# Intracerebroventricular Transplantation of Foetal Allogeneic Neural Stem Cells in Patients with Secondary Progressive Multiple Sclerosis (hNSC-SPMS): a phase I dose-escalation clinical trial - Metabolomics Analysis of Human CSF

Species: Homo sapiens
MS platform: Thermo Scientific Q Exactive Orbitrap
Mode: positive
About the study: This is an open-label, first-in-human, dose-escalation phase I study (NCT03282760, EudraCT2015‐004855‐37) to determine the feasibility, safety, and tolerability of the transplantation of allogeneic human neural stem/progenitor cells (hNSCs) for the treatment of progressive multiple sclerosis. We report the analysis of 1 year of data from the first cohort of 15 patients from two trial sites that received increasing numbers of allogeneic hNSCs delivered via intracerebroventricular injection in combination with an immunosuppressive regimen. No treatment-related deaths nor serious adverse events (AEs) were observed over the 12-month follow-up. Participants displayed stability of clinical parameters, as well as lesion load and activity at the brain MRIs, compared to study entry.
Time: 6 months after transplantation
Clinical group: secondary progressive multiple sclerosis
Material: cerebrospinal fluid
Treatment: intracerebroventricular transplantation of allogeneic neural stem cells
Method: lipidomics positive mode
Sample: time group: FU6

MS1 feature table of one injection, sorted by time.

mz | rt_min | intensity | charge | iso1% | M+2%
424.3633 | 4.65 | 1.9e4 | - | - | -
188.1281 | 4.65 | 1.7e4 | - | - | -
471.0890 | 4.65 | 1.5e4 | - | - | -
184.1890 | 4.67 | 7.9e4 | - | - | -
460.1278 | 4.67 | 2.4e4 | - | - | -
721.4134 | 4.67 | 2.2e4 | - | - | -
198.1853 | 4.67 | 2.1e4 | - | - | -
469.0925 | 4.67 | 1.6e4 | - | - | -
212.1283 | 4.67 | 1.5e4 | - | - | -
642.3424 | 4.69 | 7.0e4 | - | - | -
228.0196 | 4.69 | 5.8e4 | - | - | -
430.2588 | 4.69 | 4.4e4 | - | - | -
490.3163 | 4.69 | 3.7e4 | - | - | -
702.3995 | 4.69 | 3.7e4 | - | - | -
480.3228 | 4.69 | 3.6e4 | - | - | -
156.1577 | 4.69 | 3.3e4 | - | - | -
734.3893 | 4.69 | 2.8e4 | - | - | -
552.2084 | 4.69 | 2.3e4 | - | - | -
316.9203 | 4.69 | 2.2e4 | - | - | -
434.1131 | 4.69 | 2.2e4 | - | - | -
710.9612 | 4.69 | 2.1e4 | - | - | -
399.3467 | 4.69 | 1.7e4 | - | - | -
247.0507 | 4.71 | 2.4e5 | - | - | -
462.1609 | 4.71 | 1.0e5 | - | - | -
435.1421 | 4.71 | 9.1e4 | 1 | 35 | -
204.0198 | 4.71 | 4.9e4 | - | - | -
678.3634 | 4.71 | 4.7e4 | - | - | -
290.2689 | 4.71 | 4.6e4 | - | - | -
419.2264 | 4.71 | 4.2e4 | - | - | -
212.0374 | 4.71 | 3.0e4 | - | - | -
420.2647 | 4.71 | 2.9e4 | - | - | -
170.1651 | 4.71 | 2.6e4 | - | - | -
444.1504 | 4.71 | 2.4e4 | - | - | -
470.0902 | 4.71 | 2.1e4 | - | - | -
343.2954 | 4.71 | 1.9e4 | - | - | -
209.2013 | 4.74 | 5.7e4 | - | - | -
478.1383 | 4.74 | 5.3e4 | - | - | -
230.2479 | 4.74 | 3.5e4 | - | - | -
239.1007 | 4.74 | 2.6e4 | - | - | -
218.0701 | 4.76 | 1.5e5 | - | - | -
459.1864 | 4.76 | 1.5e5 | 1 | 32 | -
475.1643 | 4.76 | 7.4e4 | - | - | -
237.1011 | 4.76 | 6.6e4 | - | - | -
473.2648 | 4.76 | 6.5e4 | - | - | -
266.1449 | 4.76 | 5.1e4 | - | - | -
256.1843 | 4.76 | 4.9e4 | - | - | -
236.0727 | 4.76 | 4.7e4 | - | - | -
201.1085 | 4.76 | 4.7e4 | - | - | -
278.1276 | 4.76 | 4.5e4 | - | - | -
282.1226 | 4.76 | 4.0e4 | - | - | -
239.1260 | 4.76 | 3.8e4 | - | - | -
457.1529 | 4.76 | 3.3e4 | - | - | -
222.0651 | 4.76 | 3.0e4 | - | - | -
550.6285 | 4.76 | 3.0e4 | - | - | -
216.9815 | 4.76 | 2.4e4 | - | - | -
181.0286 | 4.78 | 2.8e5 | - | - | -
218.1066 | 4.78 | 2.1e5 | - | - | -
241.0862 | 4.78 | 1.9e5 | - | - | -
177.0436 | 4.78 | 1.8e5 | - | - | -
221.1235 | 4.78 | 1.8e5 | 1 | 12 | 15
165.0511 | 4.78 | 1.8e5 | - | - | -
260.1536 | 4.78 | 1.8e5 | - | - | -
301.0446 | 4.78 | 1.6e5 | - | - | -
159.0329 | 4.78 | 1.6e5 | - | - | -
185.0825 | 4.78 | 1.5e5 | - | - | -
237.1375 | 4.78 | 1.5e5 | - | - | -
140.0020 | 4.78 | 1.4e5 | - | - | -
342.0714 | 4.78 | 1.4e5 | - | - | -
175.0644 | 4.78 | 1.4e5 | - | - | -
235.1219 | 4.78 | 1.4e5 | - | - | -
161.0660 | 4.78 | 1.2e5 | - | - | -
379.0751 | 4.78 | 1.1e5 | - | - | -
177.0800 | 4.78 | 1.1e5 | - | - | -
217.1114 | 4.78 | 1.1e5 | - | - | -
279.1845 | 4.78 | 1.1e5 | - | - | -
326.0938 | 4.78 | 1.0e5 | - | - | -
319.0176 | 4.78 | 1.0e5 | - | - | -
146.1540 | 4.78 | 1.0e5 | - | - | -
143.0552 | 4.78 | 1.0e5 | - | - | -
160.0169 | 4.78 | 1.0e5 | - | - | -
158.0490 | 4.78 | 1.0e5 | - | - | -
277.1689 | 4.78 | 9.9e4 | - | - | -
249.2538 | 4.78 | 9.2e4 | - | - | -
247.1139 | 4.78 | 8.8e4 | - | - | -
279.1119 | 4.78 | 8.8e4 | - | - | -
319.0554 | 4.78 | 8.7e4 | - | - | -
360.0441 | 4.78 | 8.6e4 | - | - | -
261.1551 | 4.78 | 8.5e4 | - | - | -
158.9725 | 4.78 | 8.4e4 | - | - | -
216.0910 | 4.78 | 8.3e4 | - | - | -
260.0809 | 4.78 | 8.1e4 | - | - | -
176.9833 | 4.78 | 7.8e4 | - | - | -
201.0973 | 4.78 | 7.8e4 | - | - | -
361.0417 | 4.78 | 7.8e4 | - | - | -
303.0778 | 4.78 | 7.4e4 | - | - | -
235.2382 | 4.78 | 7.3e4 | - | - | -
241.1227 | 4.78 | 7.3e4 | - | - | -
238.0613 | 4.78 | 7.3e4 | - | - | -
380.0728 | 4.78 | 7.1e4 | - | - | -
179.0479 | 4.78 | 6.6e4 | - | - | -
258.1381 | 4.78 | 5.9e4 | - | - | -
496.3403 | 4.78 | 4.6e4 | - | - | -
217.0118 | 4.78 | 4.5e4 | - | - | -
524.3719 | 4.78 | 3.4e4 | - | - | -
179.0766 | 4.78 | 3.1e4 | - | - | -
284.3315 | 4.78 | 3.1e4 | - | - | -
235.0589 | 4.78 | 2.8e4 | - | - | -
236.0426 | 4.78 | 2.7e4 | - | - | -
228.0829 | 4.78 | 2.4e4 | - | - | -
141.9835 | 4.80 | 3.4e5 | - | - | -
178.0501 | 4.80 | 2.8e5 | - | - | -
183.0102 | 4.80 | 2.3e5 | - | - | -
197.0222 | 4.80 | 2.3e5 | - | - | -
158.0112 | 4.80 | 2.3e5 | - | - | -
140.9859 | 4.80 | 2.1e5 | - | - | -
161.0145 | 4.80 | 2.0e5 | - | - | -
182.0224 | 4.80 | 1.7e5 | - | - | -
140.9958 | 4.80 | 1.6e5 | - | - | -
155.9955 | 4.80 | 1.4e5 | - | - | -
157.9747 | 4.80 | 1.3e5 | - | - | -
175.0014 | 4.80 | 1.2e5 | - | - | -
175.9855 | 4.80 | 1.2e5 | - | - | -
180.0455 | 4.80 | 1.2e5 | - | - | -
216.0532 | 4.80 | 1.1e5 | - | - | -
241.0362 | 4.80 | 9.6e4 | - | - | -
216.0280 | 4.80 | 8.1e4 | - | - | -
160.0067 | 4.80 | 7.7e4 | - | - | -
237.0637 | 4.80 | 6.2e4 | - | - | -
157.9911 | 4.80 | 5.7e4 | - | - | -
142.9913 | 4.80 | 5.7e4 | - | - | -
221.1600 | 4.80 | 5.6e4 | - | - | -
261.1810 | 4.80 | 5.6e4 | - | - | -
159.9702 | 4.80 | 5.3e4 | - | - | -
204.9941 | 4.80 | 5.2e4 | - | - | -
216.0169 | 4.80 | 5.0e4 | - | - | -
202.1290 | 4.80 | 4.7e4 | - | - | -
143.9810 | 4.80 | 4.3e4 | - | - | -
172.9758 | 4.80 | 4.1e4 | - | - | -
177.9810 | 4.80 | 4.0e4 | - | - | -
241.0262 | 4.80 | 3.9e4 | - | - | -
247.1667 | 4.82 | 1.4e5 | 1 | 16 | -
240.0280 | 4.82 | 5.9e4 | - | - | -
257.9330 | 4.82 | 5.4e4 | - | - | -
146.1653 | 4.82 | 4.5e4 | - | - | -
262.8883 | 4.82 | 3.8e4 | - | - | -
280.9544 | 4.84 | 5.5e4 | - | - | -
154.1204 | 4.84 | 3.8e4 | - | - | -
362.9575 | 4.87 | 3.2e4 | - | - | -
233.1494 | 4.87 | 2.5e4 | - | - | -
277.1758 | 4.89 | 1.4e5 | - | - | -
